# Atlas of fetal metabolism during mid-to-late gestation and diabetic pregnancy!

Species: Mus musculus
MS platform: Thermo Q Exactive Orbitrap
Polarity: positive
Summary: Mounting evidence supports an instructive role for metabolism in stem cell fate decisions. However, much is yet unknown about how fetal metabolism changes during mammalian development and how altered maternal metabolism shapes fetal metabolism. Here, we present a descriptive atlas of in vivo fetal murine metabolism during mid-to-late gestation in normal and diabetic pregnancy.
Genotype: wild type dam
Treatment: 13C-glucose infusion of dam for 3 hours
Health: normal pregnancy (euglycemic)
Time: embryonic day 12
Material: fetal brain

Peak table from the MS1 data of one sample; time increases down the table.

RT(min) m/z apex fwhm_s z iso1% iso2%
12.62 252.1627 6.3e4 23 - - -
12.62 385.0714 6.0e4 29 1 31 -
12.62 174.1233 5.8e4 19 - - -
12.62 353.1180 5.0e4 16 - - -
12.62 571.1192 3.8e4 16 - - -
12.62 382.1991 3.7e4 33 - - -
12.62 681.0975 3.6e4 13 - - -
12.62 253.1658 3.5e4 26 - - -
12.62 322.0142 3.3e4 19 - - -
12.62 254.1692 2.8e4 19 - - -
12.62 367.1336 2.3e4 19 - - -
12.62 492.1384 2.3e4 19 - - -
12.62 229.1538 2.1e4 43 - - -
12.62 833.2087 1.9e4 16 - - -
12.62 322.2312 1.9e4 16 - - -
12.62 876.2115 1.8e4 13 - - -
12.62 709.9320 1.5e4 30 - - -
12.62 242.1571 1.4e4 80 - - -
12.62 464.0030 1.3e4 19 - - -
12.62 198.1230 1.3e4 413 - - -
12.62 200.1276 1.1e4 403 - - -
12.62 200.1639 1.1e4 498 - - -
12.62 247.1774 9.3e3 13 - - -
12.62 166.0492 9.0e3 67 - - -
12.62 270.1801 8.7e3 19 - - -
12.62 213.1326 7.4e3 23 - - -
12.67 366.0394 9.0e4 29 - - -
12.67 212.1771 6.6e4 29 - - -
12.67 212.0643 4.8e4 13 - - -
12.67 401.0488 3.3e4 26 - - -
12.67 506.1273 2.2e4 23 - - -
12.67 342.2011 2.0e4 23 - - -
12.67 423.0307 1.7e4 19 - - -
12.67 382.0132 1.7e4 26 - - -
12.67 442.0213 1.2e4 16 - - -
12.67 274.1751 9.5e3 44 - - -
12.67 353.2057 7.7e3 63 - - -
12.67 184.1329 7.2e3 431 - - -
12.67 211.1688 7.0e3 103 - - -
12.72 250.0501 1.1e5 120 - - -
12.72 236.0727 3.8e4 614 - - -
12.72 407.0533 3.1e4 26 - - -
12.72 212.1111 2.4e4 44 - - -
12.72 141.1131 2.2e4 848 - - -
12.72 243.1366 2.0e4 214 - - -
12.72 464.0166 1.5e4 33 - - -
12.72 128.0704 1.4e4 122 - - -
12.72 188.0914 1.2e4 94 - - -
12.72 201.1590 1.0e4 451 - - -
12.72 330.2013 8.3e3 50 - - -
12.72 317.1533 8.1e3 13 - - -
12.78 388.0211 2.3e4 26 - - -
12.78 249.0664 1.6e4 20 - - -
12.78 219.1333 1.2e4 27 - - -
12.78 70.0644 1.0e4 24 - - -
12.78 429.0354 9.9e3 16 - - -
12.78 370.2322 8.7e3 341 - - -
12.78 288.2521 8.6e3 210 - - -
12.78 118.0508 8.6e3 74 - - -
12.78 180.0861 7.6e3 308 - - -
12.78 153.1269 7.5e3 331 - - -
12.78 299.2570 7.4e3 41 - - -
12.83 212.0506 3.1e4 50 - - -
12.83 166.1433 1.0e4 349 - - -
12.83 198.0068 9.8e3 198 - - -
12.83 243.0735 8.5e3 92 - - -
12.83 392.2858 7.7e3 44 - - -
12.89 212.0581 6.5e4 50 - - -
12.89 175.0758 8.9e3 27 - - -
12.89 81.0174 7.1e3 352 - - -
12.89 111.0805 6.0e3 13 - - -
12.94 175.0937 1.5e5 24 1 7 -
12.94 175.1285 4.9e4 41 - - -
12.94 175.1059 3.8e4 24 - - -
12.94 175.1354 3.3e4 30 - - -
12.94 175.0846 2.8e4 20 - - -
12.94 175.1333 2.3e4 27 - - -
12.94 130.0973 2.1e4 30 - - -
12.94 175.1001 2.0e4 24 - - -
12.94 175.3043 1.1e4 31 - - -
12.94 157.1080 1.0e4 30 - - -
12.94 246.2421 8.8e3 71 - - -
12.94 213.1115 7.1e3 96 - - -
12.94 87.0787 7.0e3 21 - - -
12.94 101.0599 6.1e3 68 - - -
13.00 219.1078 4.3e4 24 - - -
13.00 237.0803 4.1e4 24 - - -
13.00 349.2293 3.5e4 17 - - -
13.00 212.1740 3.3e4 43 - - -
13.00 295.0766 3.3e4 27 - - -
13.00 70.0650 3.2e4 31 - - -
13.00 371.2111 2.3e4 14 - - -
13.00 317.0583 2.0e4 21 - - -
13.00 213.0740 1.8e4 27 - - -
13.00 179.0900 1.6e4 24 - - -
13.00 277.0723 1.5e4 31 - - -
13.00 408.1871 1.4e4 14 - - -
13.00 235.0559 1.2e4 21 - - -
13.00 74.0235 1.1e4 21 - - -
13.00 146.1172 9.6e3 478 - - -
13.00 128.1068 9.0e3 342 - - -
13.00 187.1072 8.5e3 219 - - -
13.00 415.2097 8.0e3 27 - - -
13.00 187.1437 7.0e3 20 - - -
13.00 118.0724 6.5e3 27 - - -
13.06 146.1648 1.4e5 74 - - -
13.06 137.0705 1.3e5 14 - - -
13.06 158.0920 1.2e5 30 - - -
13.06 219.0821 1.1e5 27 1 7 -
13.06 238.1139 6.7e4 27 1 17 14
13.06 175.1523 3.7e4 17 - - -
13.06 175.1310 3.7e4 31 - - -
13.06 175.1034 3.3e4 34 - - -
13.06 254.0915 3.0e4 27 - - -
13.06 212.0806 3.0e4 21 - - -
13.06 259.0744 1.6e4 24 - - -
13.06 253.0955 1.3e4 31 - - -
13.06 215.0155 1.1e4 128 - - -
13.06 462.1446 1.1e4 245 - - -
13.06 332.0527 1.1e4 184 - - -
13.06 235.0972 1.0e4 24 - - -
13.06 197.1529 9.5e3 308 - - -
13.06 317.0460 8.9e3 20 - - -
13.06 158.9215 8.8e3 199 - - -
13.06 226.1070 7.6e3 243 - - -
13.06 140.0208 7.0e3 58 - - -
13.12 175.0564 1.3e5 30 - - -
13.12 123.0402 1.2e5 510 - - -
13.12 175.1819 4.8e4 34 - - -
13.12 178.9856 1.1e4 208 - - -
13.12 82.0141 1.1e4 284 - - -
13.12 244.0326 9.3e3 160 - - -
13.12 200.1830 8.1e3 325 - - -
13.12 225.1223 7.5e3 305 - - -
13.12 384.2196 7.1e3 288 - - -
13.12 316.2834 6.7e3 31 - - -
13.12 171.1200 5.8e3 288 - - -
13.17 164.0664 2.2e5 444 1 6 15
13.17 175.1417 7.3e4 17 1 12 -
13.17 212.0115 5.2e4 37 - - -
13.17 212.1252 4.2e4 17 - - -
13.17 255.0967 3.8e4 34 - - -
13.17 275.0900 2.9e4 284 - - -
13.17 125.0377 1.8e4 441 - - -
13.17 185.1533 9.7e3 475 - - -
13.17 336.9137 9.4e3 20 - - -
13.17 236.1118 9.1e3 147 - - -
13.17 250.1792 8.5e3 167 - - -
13.17 183.1375 7.3e3 37 - - -
13.17 445.1633 7.0e3 291 - - -
13.23 137.0706 1.8e5 24 1 7 -
13.23 175.0588 5.2e4 41 - - -
13.23 203.0060 3.9e4 253 - - -
13.23 165.0670 2.4e4 417 - - -
13.23 201.9722 1.8e4 263 - - -
13.23 218.9836 1.8e4 267 - - -
13.23 154.9898 1.1e4 318 - - -
13.23 208.1541 7.6e3 249 - - -
13.29 207.1239 9.3e3 169 - - -
13.29 170.1286 7.1e3 21 - - -
13.29 138.0546 7.0e3 322 - - -
13.29 226.1792 6.6e3 24 - - -
13.34 354.0344 1.2e4 294 - - -
13.34 170.0922 6.9e3 76 - - -
13.34 156.9901 6.8e3 284 - - -
13.40 212.0141 6.5e4 38 - - -
13.40 212.1777 6.0e4 51 - - -
13.40 212.0082 1.2e4 20 - - -
13.40 159.1013 6.2e3 58 - - -
13.40 200.9674 6.0e3 132 - - -
13.40 240.1700 5.9e3 168 - - -
13.40 284.1957 5.9e3 281 - - -
13.40 164.0079 5.6e3 69 - - -
13.46 252.1624 1.8e4 24 - - -
13.46 242.9986 1.7e4 236 - - -
13.46 227.1996 6.2e3 126 - - -
13.46 131.0812 5.5e3 37 - - -
13.51 451.1178 6.0e4 17 1 19 -
13.51 473.1001 2.3e4 20 - - -
13.51 189.1479 1.0e4 59 - - -
13.51 180.9036 8.5e3 167 - - -
13.51 92.0709 7.0e3 254 - - -
13.51 183.9743 6.7e3 34 - - -
13.51 159.1237 6.3e3 44 - - -
13.51 118.0906 5.9e3 230 - - -
13.51 394.1877 4.8e3 73 - - -
13.57 212.1050 6.1e4 291 - - -
13.57 211.1161 4.5e4 24 1 25 15
13.57 400.2217 3.6e4 24 - - -
13.57 144.1127 3.4e4 24 - - -
13.57 217.9493 1.7e4 284 - - -
13.57 233.0979 1.3e4 20 - - -
13.57 172.1077 1.1e4 31 - - -
13.57 252.1292 1.0e4 20 - - -
13.57 251.0957 8.3e3 17 - - -
13.57 309.0926 5.4e3 17 - - -
13.57 227.1382 5.4e3 48 - - -
13.57 76.0398 4.5e3 24 - - -
13.63 142.9477 7.0e4 311 - - -
13.63 190.1312 6.1e4 24 - - -
13.63 189.1270 3.1e4 20 - - -
13.63 163.0324 2.5e4 311 - - -
13.63 222.9202 1.5e4 301 - - -
13.63 189.1477 1.1e4 260 - - -
13.63 233.1234 6.8e3 20 - - -
13.63 270.1801 6.8e3 243 - - -
13.63 118.1003 5.4e3 38 - - -
13.68 189.1038 2.0e4 21 - - -
13.68 193.0012 1.3e4 229 - - -
13.68 189.0991 7.8e3 17 - - -
13.68 260.0097 7.2e3 226 - - -
13.68 189.0620 7.0e3 62 - - -
13.68 179.0100 6.5e3 261 - - -
13.68 354.0222 6.3e3 226 - - -
13.68 244.9018 5.2e3 20 - - -
13.68 200.2005 5.0e3 126 - - -
13.74 212.0807 2.5e4 298 - - -
13.74 223.9536 2.1e4 298 - - -
13.74 220.9245 1.3e4 236 - - -
13.74 174.0757 5.4e3 45 - - -
13.74 314.1780 5.2e3 27 - - -
13.80 212.1156 1.9e4 66 - - -
13.80 189.1650 9.9e3 20 - - -
13.80 214.1793 5.9e3 98 - - -
13.80 186.1849 5.2e3 56 - - -
13.86 240.9242 4.7e3 21 - - -
13.91 262.8873 8.6e4 28 - - -
13.91 284.8691 4.2e4 28 - - -
13.91 325.8953 1.4e4 24 - - -
13.91 366.9092 1.1e4 28 - - -
13.91 320.9272 1.1e4 21 - - -
13.91 473.9745 8.6e3 21 - - -
13.91 300.8429 8.4e3 24 - - -
13.91 495.9561 4.9e3 17 - - -
13.91 244.9327 4.5e3 28 - - -
13.97 274.9583 8.9e4 28 - - -
13.97 279.9138 4.9e4 28 - - -
13.97 306.8510 1.5e4 31 - - -
13.97 469.0191 1.2e4 24 - - -
13.97 344.9275 1.0e4 24 - - -
13.97 360.9047 9.0e3 24 - - -
13.97 303.9011 6.3e3 14 - - -
13.97 278.8610 6.2e3 21 - - -
13.97 164.1359 4.9e3 46 - - -
14.03 342.2007 6.2e3 87 - - -
14.03 104.0990 5.8e3 52 - - -
14.03 187.9444 4.6e3 17 - - -
14.08 212.0724 1.5e4 46 - - -
14.08 428.0354 5.1e3 24 - - -
14.14 212.0588 4.4e4 25 - - -
14.14 213.1842 5.1e3 70 - - -
14.20 205.0037 5.5e3 134 - - -
14.20 340.0399 5.2e3 56 - - -
14.20 190.9568 4.8e3 42 - - -
14.20 222.1117 4.2e3 46 - - -
14.26 212.1172 1.2e4 18 - - -
14.26 104.0590 4.6e3 84 - - -
14.26 286.2002 4.5e3 109 - - -
14.26 446.8754 4.1e3 18 - - -
14.32 337.8977 1.7e5 25 - - -
14.32 354.9242 1.2e5 25 - - -
14.32 359.8795 4.8e4 25 - - -
14.32 342.8531 4.7e4 25 - - -
14.32 364.8349 4.0e4 25 - - -
14.32 400.8939 2.1e4 25 - - -
14.32 405.8488 1.3e4 28 - - -
14.32 386.8165 1.2e4 25 - - -
14.32 468.8567 6.9e3 18 - - -
14.32 388.1948 4.6e3 18 - - -
14.38 212.0612 4.6e4 95 - - -
14.38 232.1900 5.8e3 35 - - -
14.44 118.0519 5.9e3 60 - - -
14.44 416.8709 5.3e3 18 - - -
14.44 186.9520 4.7e3 14 - - -
14.50 150.0263 4.4e3 53 - - -
14.56 245.1487 5.0e3 25 - - -
14.62 118.1003 5.7e3 88 - - -
14.62 244.9019 5.4e3 53 - - -
14.62 304.9356 4.6e3 70 - - -
14.67 212.0536 1.7e4 46 - - -
14.67 183.1375 5.4e3 77 - - -
14.67 314.1782 4.8e3 42 - - -
14.67 354.2833 4.7e3 42 - - -
14.67 182.1172 4.3e3 28 - - -
14.73 106.9716 5.5e3 116 - - -
14.73 392.2858 5.2e3 151 - - -
14.73 199.0141 4.6e3 35 - - -
14.73 353.2056 4.5e3 67 - - -
14.73 100.0245 4.3e3 32 - - -
14.79 239.9633 1.1e4 294 - - -
14.79 131.0812 4.9e3 74 - - -
14.85 417.8637 1.3e4 25 - - -
14.85 239.9316 9.3e3 298 - - -
14.85 439.8459 8.7e3 18 - - -
14.85 432.8852 6.2e3 182 - - -
14.85 205.1178 4.9e3 25 - - -
14.91 434.8904 2.6e4 25 - - -
14.91 497.8860 1.2e4 21 - - -
14.97 276.0532 4.7e3 60 - - -
15.02 124.0037 6.5e3 284 - - -
15.02 88.0581 4.9e3 46 - - -
15.08 212.1758 5.1e4 88 - - -
15.14 209.0684 2.4e4 254 - - -
15.14 212.0777 1.4e4 218 - - -
15.14 112.0757 5.9e3 205 - - -
15.14 199.9895 4.8e3 67 - - -
15.20 185.0765 6.4e3 14 - - -
15.20 143.0699 6.1e3 277 - - -
15.20 230.1741 5.8e3 219 - - -
15.20 111.0805 5.6e3 109 - - -
15.26 193.0943 4.9e4 288 - - -
15.26 212.0136 4.4e4 32 - - -
15.26 220.1321 6.3e3 112 - - -
15.26 183.1375 5.7e3 74 - - -
15.32 312.9991 9.1e3 257 - - -
15.38 212.0713 1.9e4 25 - - -
15.38 340.0397 5.5e3 56 - - -
15.38 262.9374 4.6e3 18 - - -
15.44 144.1379 7.1e3 304 - - -
15.44 142.0515 6.5e3 274 - - -
15.44 161.0917 5.2e3 102 - - -
15.44 176.1276 4.9e3 39 - - -
15.44 277.0870 4.8e3 35 - - -
15.44 150.0262 4.7e3 42 - - -
15.50 277.0939 7.3e3 223 - - -
15.50 370.9806 7.0e3 171 - - -
15.56 291.0675 1.7e4 284 - - -
15.56 314.0481 6.2e3 88 - - -
15.56 145.1081 5.5e3 18 - - -
15.56 254.0627 4.9e3 32 - - -
15.56 129.1272 4.3e3 25 - - -
15.61 274.0560 2.7e4 298 - - -
15.61 212.0676 9.2e3 56 - - -
15.61 454.8680 5.4e3 70 - - -
15.61 128.0816 5.3e3 35 - - -
15.61 137.0805 4.5e3 42 - - -
15.68 280.9828 7.7e3 257 - - -
15.68 118.1204 6.7e3 25 - - -
15.68 330.2008 6.7e3 216 - - -
15.68 437.9235 5.2e3 28 - - -
15.68 214.1794 5.2e3 35 - - -
15.73 225.0195 7.9e3 226 - - -
15.79 212.1263 4.2e4 49 - - -
15.79 212.0100 3.0e4 42 - - -
15.79 375.9360 1.1e4 219 - - -
15.79 219.9885 6.8e3 226 - - -
15.79 136.9459 6.4e3 237 - - -
15.79 195.9735 6.0e3 175 - - -
15.79 281.9695 4.7e3 28 - - -
15.85 212.0598 5.3e4 38 - - -
15.85 139.0750 5.1e3 56 - - -
15.85 199.0139 5.1e3 46 - - -
15.85 216.1951 5.0e3 38 - - -
15.85 207.0588 4.7e3 56 - - -
15.85 164.1358 4.4e3 28 - - -
15.90 122.0062 4.8e4 311 - - -
15.90 187.1435 4.9e3 35 - - -
15.97 141.0505 5.2e4 337 - - -
15.97 255.2310 4.4e3 21 - - -
15.97 116.1070 4.2e3 35 - - -
16.02 120.1018 8.8e3 223 - - -
16.02 118.0501 6.8e3 314 - - -
16.02 118.0818 5.4e3 223 - - -
16.02 127.0751 5.0e3 35 - - -
16.08 101.0599 5.7e3 129 - - -
16.08 271.0893 4.9e3 86 - - -
16.14 124.0409 1.3e4 136 - - -
16.14 272.2574 4.4e3 77 - - -
16.20 197.0082 1.5e4 277 - - -
16.20 373.9435 6.0e3 171 - - -
16.20 276.0916 4.2e3 25 - - -
16.25 212.1785 3.9e4 21 - - -
16.25 212.0504 2.1e4 20 - - -
16.25 403.9362 8.1e3 209 - - -
16.25 220.9187 6.2e3 191 - - -
16.25 111.0805 5.9e3 75 - - -
16.25 118.0724 5.6e3 260 - - -
16.25 223.9793 5.2e3 90 - - -
16.25 155.9898 4.9e3 18 - - -
16.31 221.0164 1.3e4 281 - - -
16.31 253.9659 5.6e3 189 - - -
16.37 212.1751 3.8e4 38 - - -
16.37 157.0281 1.1e4 331 - - -
16.37 203.9930 8.6e3 184 - - -
16.37 325.9594 8.1e3 199 - - -
16.37 337.9394 7.9e3 195 - - -
16.37 314.0480 6.9e3 117 - - -
16.37 199.9895 6.1e3 104 - - -
16.37 118.1005 5.8e3 62 - - -
16.37 377.9245 5.7e3 35 - - -
16.37 206.1384 5.6e3 27 - - -
16.37 331.0008 4.8e3 73 - - -
16.37 180.9034 4.5e3 62 - - -
16.37 169.0967 4.4e3 34 - - -
16.42 212.1295 5.2e4 69 - - -
16.42 274.9928 2.1e4 212 - - -
16.42 346.9804 1.4e4 185 - - -
16.42 378.8995 9.4e3 229 - - -
16.42 223.9855 8.8e3 281 - - -
16.42 140.0208 5.8e3 229 - - -
